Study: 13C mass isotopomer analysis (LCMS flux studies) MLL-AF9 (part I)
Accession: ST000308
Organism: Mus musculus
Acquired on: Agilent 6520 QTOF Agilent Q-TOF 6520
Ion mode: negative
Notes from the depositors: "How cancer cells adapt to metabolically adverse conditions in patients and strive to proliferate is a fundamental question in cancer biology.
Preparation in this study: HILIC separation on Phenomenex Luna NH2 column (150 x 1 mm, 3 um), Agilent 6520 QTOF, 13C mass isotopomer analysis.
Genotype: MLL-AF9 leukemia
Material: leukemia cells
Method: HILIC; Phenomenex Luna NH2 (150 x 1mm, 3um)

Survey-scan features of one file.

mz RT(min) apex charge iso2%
245.113 14.82 1.3e4 1 -
229.133 14.82 1.1e4 - -
293.113 14.85 5.9e3 1 -
231.097 14.87 7.2e3 - -
217.082 14.89 5.7e3 - -
203.067 14.92 8.0e3 - -
257.077 14.95 1.7e4 1 -
275.089 14.97 6.2e3 - -
247.089 14.97 6.1e3 - -
243.062 14.99 1.4e4 - -
188.055 15.00 4.6e4 1 10
231.062 15.00 2.3e4 1 -
233.075 15.00 7.6e3 - -
261.072 15.02 1.5e4 1 21
144.066 15.02 5.9e3 - -
218.066 15.04 3.8e4 1 23
187.095 15.04 1.1e4 - -
174.040 15.05 7.7e4 1 4
130.050 15.05 2.0e4 - -
161.044 15.07 2.3e4 1 9
422.155 15.07 9.9e3 - -
204.050 15.07 6.9e3 - -
147.028 15.12 1.8e5 1 3
129.018 15.12 5.8e4 - -
251.003 15.12 9.5e3 1 -
289.038 15.17 8.1e3 - -
117.015 15.19 2.4e4 1 -
115.003 15.24 1.3e5 1 -
275.021 15.24 7.1e4 1 18
71.014 15.24 2.7e4 1 -
308.991 15.24 2.0e4 1 23
274.024 15.24 1.6e4 - -
133.013 15.25 4.4e5 1 8
613.139 15.25 2.9e4 1 27
241.144 15.27 8.6e3 1 -
236.987 15.32 3.1e4 1 11
235.991 15.32 6.9e3 - -
132.030 15.37 7.4e3 - -
85.029 15.37 6.7e3 1 -
129.019 15.39 2.3e4 1 -
378.097 15.42 1.1e4 1 11
628.055 15.44 1.1e4 1 39
614.101 15.45 5.9e3 1 17
606.073 15.47 2.9e5 1 38
610.086 15.47 6.1e4 1 31
784.148 15.47 9.0e3 1 13
171.063 15.52 1.1e4 - -
535.035 15.52 7.5e3 1 -
567.053 15.54 1.9e5 1 -
569.059 15.54 7.3e4 1 -
565.046 15.54 4.0e4 1 -
571.066 15.54 2.5e4 1 21
589.036 15.54 6.1e3 1 40
171.005 15.55 2.9e4 1 -
173.011 15.55 1.3e4 1 -
174.937 15.57 1.4e4 - -
289.032 15.59 1.3e4 1 -
229.010 15.60 1.9e4 1 15
288.949 15.62 2.1e4 1 13
382.099 15.62 1.0e4 1 20
425.079 15.62 9.7e3 1 18
259.021 15.64 1.3e4 1 -
261.028 15.65 2.6e4 1 19
275.087 15.70 7.0e3 - -
373.099 15.74 6.2e4 1 4
322.043 15.74 5.3e4 - -
326.038 15.82 1.5e4 - -
327.040 15.82 1.3e4 - -
401.005 15.82 7.0e3 1 26
323.027 15.84 1.2e5 1 19
670.090 15.84 7.8e3 1 -
346.055 15.85 2.9e5 1 14
693.116 15.85 1.1e4 1 43
404.013 15.85 1.1e4 1 63
349.064 15.87 2.5e4 - -
350.068 15.87 2.1e4 1 4
424.031 15.87 1.0e4 1 21
236.024 15.97 6.9e3 - -
441.131 15.99 1.3e4 1 -
258.920 16.02 2.6e4 - -
247.040 16.02 9.1e3 1 -
330.918 16.05 9.0e3 - -
250.038 16.07 3.0e4 1 8
129.018 16.07 6.3e3 - -
810.735 16.09 9.2e3 3 -
257.923 16.09 6.6e3 - -
606.075 16.14 1.0e4 1 51
305.067 16.20 1.7e4 2 -
611.144 16.22 9.9e4 1 18
633.126 16.22 6.6e3 1 20
307.078 16.24 6.7e3 - -
263.003 16.32 5.9e3 1 14
234.913 16.35 2.6e4 - -
296.869 16.35 1.5e4 - -
312.891 16.35 1.2e4 1 -
374.845 16.35 9.9e3 - -
216.927 16.35 9.2e3 - -
174.946 16.37 4.0e4 - -
314.883 16.37 2.0e4 - -
254.913 16.37 1.4e4 - -
252.923 16.37 1.1e4 - -
236.903 16.39 2.1e4 1 -
176.937 16.39 1.1e4 - -
194.944 16.39 8.5e3 - -
134.894 16.45 2.5e4 1 37
991.489 16.49 8.8e3 1 -
991.689 16.49 7.5e3 1 -
991.890 16.49 6.0e3 - -
991.289 16.49 5.8e3 1 -
232.918 16.52 5.8e3 - -
275.087 16.60 9.4e3 1 -
360.140 16.62 5.8e3 - -
247.056 16.64 4.0e4 1 -
261.072 16.64 2.9e4 1 5
229.046 16.64 2.0e4 1 -
317.099 16.67 6.7e3 - -
379.049 16.69 7.5e3 2 -
362.050 16.74 5.8e4 1 17
303.083 16.74 1.1e4 - -
771.284 16.74 7.0e3 1 13
289.068 16.77 1.3e4 1 -
271.057 16.77 8.0e3 - -
294.992 16.89 7.8e4 1 28
293.995 16.89 2.0e4 - -
411.077 16.89 7.0e3 1 -
191.018 16.90 3.0e5 1 25
195.032 16.90 7.2e3 1 11
111.008 16.92 2.5e4 - -
129.018 16.92 1.1e4 - -
173.006 16.92 7.5e3 1 -
113.014 16.92 7.1e3 - -
112.011 16.92 6.9e3 - -
347.038 16.97 3.2e4 1 19
205.036 17.00 8.0e3 - -
204.032 17.04 3.0e4 1 8
248.023 17.05 2.3e4 1 7
126.055 17.05 1.5e4 1 -
82.066 17.05 8.3e3 1 -
441.131 17.22 7.6e3 1 44
579.026 17.29 1.6e4 1 -
581.032 17.29 7.6e3 1 28
742.066 17.32 9.3e3 1 11
196.975 17.47 7.6e3 - -
247.040 17.57 8.8e3 - -
402.010 17.67 2.3e4 - -
440.949 17.87 7.6e3 1 24
402.993 17.89 4.8e4 1 20
406.003 17.90 5.9e3 - -
463.976 17.95 2.3e4 1 22
429.030 17.95 1.9e4 - -
430.034 17.95 1.7e4 1 -
499.951 17.95 1.5e4 1 55
426.021 17.97 2.0e5 1 15
537.908 17.97 8.6e3 1 59
346.056 17.97 5.9e3 - -
462.065 18.62 1.4e4 1 27
481.976 18.62 1.0e4 - -
340.995 18.69 7.6e3 1 18
338.988 18.69 6.1e3 1 -
217.002 18.74 1.7e4 - -
508.996 18.74 1.0e4 - -
146.865 18.74 1.0e4 - -
579.910 18.74 8.0e3 1 -
505.987 18.75 1.1e5 1 16
543.942 18.75 3.5e4 1 24
426.021 18.75 1.5e4 1 14
442.015 18.75 1.1e4 1 15
581.904 18.75 9.0e3 1 -
510.000 18.75 8.8e3 1 7
617.871 18.77 9.6e3 1 59
144.868 18.79 9.4e3 - -
520.915 18.84 8.2e3 1 25
482.960 18.85 2.3e4 1 19
248.972 19.35 6.2e3 - -
312.907 19.62 6.4e3 - -
247.039 20.10 6.8e3 - -
306.075 21.19 1.0e4 - -
330.917 22.17 1.5e4 - -
276.930 22.24 7.7e3 - -
314.904 22.25 5.8e3 - -
332.915 22.27 7.2e3 - -
260.918 22.34 7.6e3 - -
259.920 22.40 1.1e4 - -
380.904 22.42 6.0e3 - -
257.923 22.65 1.4e4 - -
312.907 22.85 1.2e4 - -
258.920 22.87 5.3e4 - -
258.920 23.30 5.2e4 - -
332.917 23.37 5.8e3 - -
980.016 24.82 2.0e4 1 5
336.897 25.59 1.1e4 - -
232.923 26.30 1.6e4 - -
208.933 26.30 1.0e4 - -
172.956 26.35 2.9e4 - -
664.316 26.37 7.1e3 1 46
154.946 26.40 1.6e4 - -
235.180 26.74 2.1e4 - -
271.153 26.74 1.2e4 - -
514.670 26.79 8.4e3 2 -
1030.353 26.80 8.2e3 1 -
